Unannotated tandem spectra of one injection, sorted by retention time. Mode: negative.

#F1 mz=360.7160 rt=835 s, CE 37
- strong (over 25%): 126.9052; 360.7161
- medium (5 to 25%): 71.0282; 71.0322; 91.0717; 113.1065

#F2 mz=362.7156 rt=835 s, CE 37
- strong (over 25%): 126.9055; 362.7166
- medium (5 to 25%): 72.3594; 94.5161; 102.1771; 102.1837; 154.4126; 166.8617; 192.4111; 321.5928

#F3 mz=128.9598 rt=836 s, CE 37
- strong (over 25%): 55.3509; 72.7791

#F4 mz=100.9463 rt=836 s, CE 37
- strong (over 25%): 100.9463
- weak (up to 5%): 84.9514

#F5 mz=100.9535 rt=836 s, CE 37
- strong (over 25%): 84.9514

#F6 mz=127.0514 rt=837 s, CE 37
- strong (over 25%): 126.9053

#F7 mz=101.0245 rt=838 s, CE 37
- strong (over 25%): 84.9513

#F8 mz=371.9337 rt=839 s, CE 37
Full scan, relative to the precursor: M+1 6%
- strong (over 25%): 126.9053

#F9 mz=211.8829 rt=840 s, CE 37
- strong (over 25%): 126.9053
- medium (5 to 25%): 211.8829

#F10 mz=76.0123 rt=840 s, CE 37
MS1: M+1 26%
- strong (over 25%): 76.0121
- medium (5 to 25%): 53.1241

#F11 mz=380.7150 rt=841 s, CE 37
- strong (over 25%): 126.9053
- medium (5 to 25%): 380.7151

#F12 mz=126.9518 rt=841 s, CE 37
- strong (over 25%): 126.9053
- weak (up to 5%): 127.0496

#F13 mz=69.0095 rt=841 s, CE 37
- strong (over 25%): 50.9907; 57.3267; 69.0095

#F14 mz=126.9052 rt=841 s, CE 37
- strong (over 25%): 126.9053

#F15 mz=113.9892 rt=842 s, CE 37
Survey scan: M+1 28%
- strong (over 25%): 69.1421; 76.4361; 99.0429

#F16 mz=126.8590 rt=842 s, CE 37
- strong (over 25%): 126.9052
- weak (up to 5%): 127.0493

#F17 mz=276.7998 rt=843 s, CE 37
- strong (over 25%): 126.9053; 276.7999

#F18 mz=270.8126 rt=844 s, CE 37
- strong (over 25%): 126.9051

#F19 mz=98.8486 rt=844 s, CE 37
- strong (over 25%): 82.9544

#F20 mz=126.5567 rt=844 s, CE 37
- strong (over 25%): 126.9053
- weak (up to 5%): 127.0515

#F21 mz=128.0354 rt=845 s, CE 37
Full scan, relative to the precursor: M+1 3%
- strong (over 25%): 128.0355
- medium (5 to 25%): 53.3704; 58.7444; 66.0872; 72.3949; 73.0421

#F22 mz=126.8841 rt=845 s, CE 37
- strong (over 25%): 126.9052

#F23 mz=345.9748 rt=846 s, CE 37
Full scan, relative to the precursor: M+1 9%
- strong (over 25%): 72.2699; 100.9462
- medium (5 to 25%): 51.8658; 53.7009; 77.5424; 99.0345; 119.5746; 120.7790; 124.8183; 164.6258; 173.4790; 196.6284; 240.0377; 298.4986

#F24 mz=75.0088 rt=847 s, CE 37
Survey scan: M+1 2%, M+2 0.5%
- strong (over 25%): 75.0089
- medium (5 to 25%): 72.9932

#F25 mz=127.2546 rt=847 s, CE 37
- strong (over 25%): 126.9053
- weak (up to 5%): 127.0516

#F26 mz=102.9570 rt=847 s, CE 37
- strong (over 25%): 59.0139

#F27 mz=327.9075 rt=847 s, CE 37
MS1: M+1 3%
- strong (over 25%): 126.9053

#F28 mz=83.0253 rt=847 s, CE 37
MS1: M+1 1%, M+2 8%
- strong (over 25%): 83.0253
- medium (5 to 25%): 72.5972
- weak (up to 5%): 53.7533; 57.4354; 67.4873; 78.0165

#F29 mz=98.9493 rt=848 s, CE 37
- strong (over 25%): 98.9493
- weak (up to 5%): 82.9544

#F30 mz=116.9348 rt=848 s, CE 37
- strong (over 25%): 71.1140; 73.0297; 116.9351
- weak (up to 5%): 97.3823; 106.6066

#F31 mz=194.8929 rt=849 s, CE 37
- strong (over 25%): 126.9054

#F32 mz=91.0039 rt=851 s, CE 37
- strong (over 25%): 50.6866; 72.3805; 77.7199; 80.4108; 85.3265

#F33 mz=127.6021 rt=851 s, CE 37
- strong (over 25%): 70.7938; 72.3252

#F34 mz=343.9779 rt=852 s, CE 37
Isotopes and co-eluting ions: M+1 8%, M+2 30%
- strong (over 25%): 98.9493
- medium (5 to 25%): 72.4000
- weak (up to 5%): 120.4599; 162.3627; 226.0461; 234.4175; 244.7222

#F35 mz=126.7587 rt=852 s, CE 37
- strong (over 25%): 126.9054

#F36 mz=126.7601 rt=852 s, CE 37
- strong (over 25%): 126.9053
- weak (up to 5%): 127.0496

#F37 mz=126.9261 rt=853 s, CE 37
- strong (over 25%): 126.9054
- weak (up to 5%): 127.0518

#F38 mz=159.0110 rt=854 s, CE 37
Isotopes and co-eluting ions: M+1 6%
- strong (over 25%): 72.5978; 101.0056; 159.0113
- medium (5 to 25%): 51.6096; 52.2493; 54.5214; 56.3906; 62.4460; 67.1290; 75.3095; 77.1911; 96.1680; 112.5414; 147.3514

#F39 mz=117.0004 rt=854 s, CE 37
- strong (over 25%): 73.0296
- medium (5 to 25%): 53.9628; 69.0267; 82.0560; 89.1140

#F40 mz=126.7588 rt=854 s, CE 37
- strong (over 25%): 126.9053

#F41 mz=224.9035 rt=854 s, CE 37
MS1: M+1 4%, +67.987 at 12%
- strong (over 25%): 126.9053

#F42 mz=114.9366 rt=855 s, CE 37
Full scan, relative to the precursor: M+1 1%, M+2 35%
- strong (over 25%): 114.9365
- medium (5 to 25%): 71.1968
- weak (up to 5%): 57.9361; 59.3137; 68.2697; 68.6320; 71.2009; 97.3887

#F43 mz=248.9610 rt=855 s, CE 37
- strong (over 25%): 98.9494
- medium (5 to 25%): 112.9861; 126.9054

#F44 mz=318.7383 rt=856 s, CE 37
- strong (over 25%): 126.9055; 318.7384
- weak (up to 5%): 95.9650; 196.0986

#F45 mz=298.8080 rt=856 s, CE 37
- strong (over 25%): 50.4893; 60.4391; 60.6190; 71.5590; 71.5624; 111.6975; 126.9053; 132.1421; 145.1878; 203.3024

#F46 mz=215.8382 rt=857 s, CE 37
- strong (over 25%): 126.9055; 215.8384
- weak (up to 5%): 72.3573

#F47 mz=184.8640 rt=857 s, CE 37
- strong (over 25%): 126.9054; 184.8640

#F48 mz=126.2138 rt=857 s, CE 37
- strong (over 25%): 66.6594; 97.6815; 126.2175

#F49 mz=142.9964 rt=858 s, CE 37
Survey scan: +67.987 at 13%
- strong (over 25%): 71.7242; 75.0089
- medium (5 to 25%): 65.8563; 71.0128; 79.2562; 83.3943; 85.7763; 93.6758; 97.3902; 114.3897

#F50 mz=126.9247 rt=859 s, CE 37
- strong (over 25%): 126.9053
- weak (up to 5%): 127.0491

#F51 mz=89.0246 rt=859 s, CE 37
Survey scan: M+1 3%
- strong (over 25%): 89.0247
- medium (5 to 25%): 63.8155; 74.7078; 81.7761; 82.4264

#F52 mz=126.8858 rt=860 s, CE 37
- strong (over 25%): 126.9054

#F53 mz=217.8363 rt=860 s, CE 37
- strong (over 25%): 126.9055; 217.8368
- medium (5 to 25%): 71.9996; 72.0032
- weak (up to 5%): 52.0560; 73.0616; 77.9487; 81.0591; 83.0934; 162.0650

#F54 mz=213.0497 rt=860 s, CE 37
- strong (over 25%): 145.0623
- medium (5 to 25%): 104.0188; 127.0519; 204.8462

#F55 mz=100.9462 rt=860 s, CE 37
- strong (over 25%): 100.9464
- weak (up to 5%): 71.0365; 84.9515

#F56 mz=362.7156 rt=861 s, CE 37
- strong (over 25%): 126.9053; 362.7166
- medium (5 to 25%): 62.6388; 74.8477; 94.2260; 102.8474; 108.7945; 124.2386; 127.3152; 213.2789; 223.9686; 291.4843

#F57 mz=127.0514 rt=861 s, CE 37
- strong (over 25%): 126.9053

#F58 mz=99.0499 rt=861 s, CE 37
- strong (over 25%): 82.9544

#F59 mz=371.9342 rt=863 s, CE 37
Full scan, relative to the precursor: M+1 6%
- strong (over 25%): 126.9053

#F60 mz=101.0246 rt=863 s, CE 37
- strong (over 25%): 84.9514

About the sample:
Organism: Mus musculus
MS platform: Thermo Q Exactive Plus Orbitrap
Study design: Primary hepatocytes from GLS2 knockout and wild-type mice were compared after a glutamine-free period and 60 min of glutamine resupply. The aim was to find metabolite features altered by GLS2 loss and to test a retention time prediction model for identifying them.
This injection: time: 60 min after glutamine; material: primary hepatocytes; genotype: GLS2 knockout; treatment: 5 mM glutamine resupply after glutamine-free medium; chromatography: Other; HILICpak VT50 2D column (150 mm x 2.0 mm, 5 µm particle size, Shodex, Japan)
Project: GLS2KO vs WT mouse hepatocytes
Accession: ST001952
